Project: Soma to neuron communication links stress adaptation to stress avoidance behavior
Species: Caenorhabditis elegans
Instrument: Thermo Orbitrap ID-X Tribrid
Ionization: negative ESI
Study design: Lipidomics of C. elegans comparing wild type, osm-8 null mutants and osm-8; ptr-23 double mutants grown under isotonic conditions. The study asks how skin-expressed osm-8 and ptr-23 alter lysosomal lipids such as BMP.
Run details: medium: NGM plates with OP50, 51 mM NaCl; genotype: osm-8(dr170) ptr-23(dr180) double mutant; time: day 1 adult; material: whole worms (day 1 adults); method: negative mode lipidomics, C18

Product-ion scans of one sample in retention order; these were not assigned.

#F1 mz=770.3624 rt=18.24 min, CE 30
BEGIN PEAKS
95.9724  12
119.0351  30
152.9967  16
181.8095  13
218.9026  11
237.8329  10
281.2484  38
295.2653  41
301.2163  18
303.2307  92
304.2383  14
309.2794  100
END PEAKS

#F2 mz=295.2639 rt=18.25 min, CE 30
BEGIN PEAKS
65.0169  21
125.9497  18
168.2142  19
295.2654  100
END PEAKS

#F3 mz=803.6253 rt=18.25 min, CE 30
BEGIN PEAKS
159.9982  100
184.0217  95
302.9035  99
460.3591  99
END PEAKS

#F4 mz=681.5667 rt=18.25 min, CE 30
BEGIN PEAKS
223.2065  7
249.2223  5
250.2261  4
336.3353  5
352.3578  5
353.3565  5
378.3740  16
379.3774  21
573.5814  4
589.5765  5
591.5924  10
620.5992  8
621.6022  100
622.6039  6
END PEAKS

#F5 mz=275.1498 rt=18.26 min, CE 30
BEGIN PEAKS
73.6096  76
275.1490  100
END PEAKS

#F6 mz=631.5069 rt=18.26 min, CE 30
BEGIN PEAKS
129.6825  100
220.5070  82
263.6620  92
277.6243  79
280.4016  82
593.8864  94
END PEAKS

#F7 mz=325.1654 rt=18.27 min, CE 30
BEGIN PEAKS
238.9026  57
300.8248  51
325.1701  100
END PEAKS

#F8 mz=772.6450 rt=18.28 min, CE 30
BEGIN PEAKS
121.0294  100
650.6096  77
651.6134  12
END PEAKS

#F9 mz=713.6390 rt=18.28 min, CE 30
BEGIN PEAKS
253.2166  6
254.2209  4
367.3592  4
368.3608  5
410.3983  9
411.4029  12
422.3997  5
423.4038  10
617.6067  5
651.6097  6
652.6172  14
653.6230  100
654.6265  6
END PEAKS

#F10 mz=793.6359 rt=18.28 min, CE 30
BEGIN PEAKS
141.0168  100
142.0202  12
END PEAKS

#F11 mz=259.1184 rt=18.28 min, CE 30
BEGIN PEAKS
59.0139  78
74.0944  25
87.0087  69
99.0452  26
121.9009  28
193.7674  25
199.0985  27
259.1195  100
END PEAKS

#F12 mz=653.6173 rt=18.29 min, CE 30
BEGIN PEAKS
253.2163  7
254.2216  4
255.2528  3
338.3516  4
339.3541  4
367.3573  4
368.3620  5
409.3881  5
410.3960  12
411.4016  14
422.4015  5
423.4044  9
426.3827  3
605.5986  7
617.6054  4
621.5972  3
635.6083  5
653.6206  100
END PEAKS
